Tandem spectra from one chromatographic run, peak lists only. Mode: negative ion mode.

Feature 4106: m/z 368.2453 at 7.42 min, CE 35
m/z: 61.9247; Int: 21
m/z: 89.9817; Int: 21
m/z: 109.0905; Int: 23
m/z: 156.9977; Int: 36
m/z: 194.0092; Int: 26
m/z: 199.0443; Int: 65
m/z: 224.0761; Int: 71
m/z: 268.0659; Int: 30
m/z: 296.0964; Int: 30
m/z: 324.0913; Int: 100

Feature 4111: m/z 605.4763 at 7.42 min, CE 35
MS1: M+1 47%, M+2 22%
m/z: 89.1114; Int: 20
m/z: 98.8758; Int: 21
m/z: 100.9330; Int: 89
m/z: 115.9200; Int: 58
m/z: 156.9560; Int: 21
m/z: 158.9747; Int: 100
m/z: 207.9978; Int: 18
m/z: 254.1799; Int: 20
m/z: 313.8166; Int: 20
m/z: 448.6824; Int: 21
m/z: 499.3007; Int: 19
m/z: 521.2329; Int: 20
m/z: 605.4770; Int: 36

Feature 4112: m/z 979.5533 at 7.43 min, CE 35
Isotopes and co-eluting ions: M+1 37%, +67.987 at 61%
m/z: 105.8492; Int: 36
m/z: 112.9851; Int: 100
m/z: 114.1447; Int: 40
m/z: 134.0849; Int: 55
m/z: 134.1151; Int: 41
m/z: 210.1016; Int: 54
m/z: 231.7804; Int: 51
m/z: 333.2569; Int: 70
m/z: 689.6704; Int: 67
m/z: 845.0655; Int: 63
m/z: 915.2336; Int: 63
m/z: 969.6545; Int: 69

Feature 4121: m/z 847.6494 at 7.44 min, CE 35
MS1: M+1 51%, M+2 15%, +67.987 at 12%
m/z: 89.0738; Int: 3
m/z: 116.9958; Int: 2
m/z: 122.9441; Int: 2
m/z: 125.1073; Int: 2
m/z: 130.0867; Int: 5
m/z: 155.8111; Int: 2
m/z: 159.8887; Int: 2
m/z: 165.8090; Int: 2
m/z: 168.1129; Int: 5
m/z: 186.1238; Int: 5
m/z: 197.1758; Int: 2
m/z: 388.7828; Int: 2
m/z: 392.3858; Int: 3
m/z: 544.4823; Int: 31
m/z: 562.4923; Int: 27
m/z: 592.5023; Int: 18
m/z: 695.2985; Int: 3
m/z: 801.6440; Int: 100

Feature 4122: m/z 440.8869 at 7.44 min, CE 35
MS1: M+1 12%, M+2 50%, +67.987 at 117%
m/z: 79.9325; Int: 10
m/z: 128.8759; Int: 9
m/z: 129.9190; Int: 9
m/z: 146.9604; Int: 48
m/z: 174.9552; Int: 100
m/z: 196.2033; Int: 11
m/z: 304.9125; Int: 95
m/z: 328.7714; Int: 9
m/z: 330.9716; Int: 10
m/z: 341.9671; Int: 10
m/z: 422.3383; Int: 10

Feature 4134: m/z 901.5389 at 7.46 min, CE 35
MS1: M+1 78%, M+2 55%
m/z: 98.8933; Int: 50
m/z: 112.9855; Int: 56
m/z: 113.9216; Int: 62
m/z: 145.1697; Int: 81
m/z: 153.8745; Int: 78
m/z: 157.1904; Int: 75
m/z: 161.8261; Int: 99
m/z: 165.9752; Int: 89
m/z: 173.1280; Int: 78
m/z: 236.8933; Int: 91
m/z: 307.3218; Int: 99
m/z: 408.7871; Int: 100
m/z: 457.7016; Int: 96
m/z: 550.9069; Int: 90

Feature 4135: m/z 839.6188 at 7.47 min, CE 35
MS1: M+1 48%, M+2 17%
m/z: 113.1076; Int: 7
m/z: 115.0841; Int: 7
m/z: 118.0598; Int: 8
m/z: 127.8503; Int: 9
m/z: 135.0585; Int: 8
m/z: 227.2222; Int: 9
m/z: 277.1685; Int: 12
m/z: 297.0191; Int: 12
m/z: 337.3534; Int: 11
m/z: 479.4560; Int: 12
m/z: 509.2876; Int: 14
m/z: 544.4830; Int: 39
m/z: 562.4928; Int: 38
m/z: 670.1403; Int: 16
m/z: 676.6044; Int: 13
m/z: 801.6445; Int: 82
m/z: 803.6504; Int: 44
m/z: 839.6193; Int: 100

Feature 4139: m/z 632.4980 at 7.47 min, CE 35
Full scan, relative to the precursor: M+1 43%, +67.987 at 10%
m/z: 77.9183; Int: 56
m/z: 158.9740; Int: 58
m/z: 179.7934; Int: 43
m/z: 218.0034; Int: 44
m/z: 224.9744; Int: 52
m/z: 248.7479; Int: 45
m/z: 254.8064; Int: 48
m/z: 374.2780; Int: 46
m/z: 428.8380; Int: 49
m/z: 451.4335; Int: 59
m/z: 511.6813; Int: 49
m/z: 587.4954; Int: 100
m/z: 612.1512; Int: 42

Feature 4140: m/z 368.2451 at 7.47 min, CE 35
m/z: 84.9558; Int: 19
m/z: 85.0961; Int: 24
m/z: 95.8879; Int: 19
m/z: 152.8742; Int: 19
m/z: 155.0672; Int: 20
m/z: 183.8919; Int: 24
m/z: 224.0759; Int: 49
m/z: 296.0967; Int: 57
m/z: 324.0915; Int: 100

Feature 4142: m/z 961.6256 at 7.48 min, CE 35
m/z: 99.0615; Int: 26
m/z: 100.9329; Int: 100
m/z: 109.0656; Int: 26
m/z: 115.9201; Int: 44
m/z: 120.0044; Int: 35
m/z: 133.9781; Int: 28
m/z: 158.9746; Int: 59
m/z: 183.8918; Int: 39
m/z: 222.2023; Int: 39
m/z: 233.0790; Int: 44
m/z: 279.1773; Int: 38
m/z: 352.3185; Int: 38
m/z: 433.6800; Int: 48
m/z: 458.0175; Int: 45
m/z: 475.6604; Int: 47
m/z: 727.2153; Int: 49
m/z: 853.5676; Int: 46
m/z: 957.0804; Int: 43

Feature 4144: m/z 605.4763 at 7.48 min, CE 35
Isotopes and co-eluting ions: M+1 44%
m/z: 100.9330; Int: 100
m/z: 105.1076; Int: 13
m/z: 111.8801; Int: 13
m/z: 115.9201; Int: 42
m/z: 120.9669; Int: 14
m/z: 128.0750; Int: 13
m/z: 144.0906; Int: 13
m/z: 157.8465; Int: 14
m/z: 158.9746; Int: 82
m/z: 435.2995; Int: 14
m/z: 559.4705; Int: 53
m/z: 605.4766; Int: 90

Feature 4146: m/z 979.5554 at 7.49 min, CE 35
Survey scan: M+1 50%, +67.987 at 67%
m/z: 109.8742; Int: 42
m/z: 110.0730; Int: 44
m/z: 110.1208; Int: 42
m/z: 112.9852; Int: 100
m/z: 127.8619; Int: 49
m/z: 178.0036; Int: 75
m/z: 242.0365; Int: 79
m/z: 347.7409; Int: 80
m/z: 533.9470; Int: 84
m/z: 796.6008; Int: 93

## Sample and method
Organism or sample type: Homo sapiens
MS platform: Obitrap ID-X Tribrid
Method: HILIC, negative ESI, metabolomics
Clinical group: deceased body donor
Time: 834 days post-mortem
Decomposition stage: Skeletonised
Material: tibial bone
Data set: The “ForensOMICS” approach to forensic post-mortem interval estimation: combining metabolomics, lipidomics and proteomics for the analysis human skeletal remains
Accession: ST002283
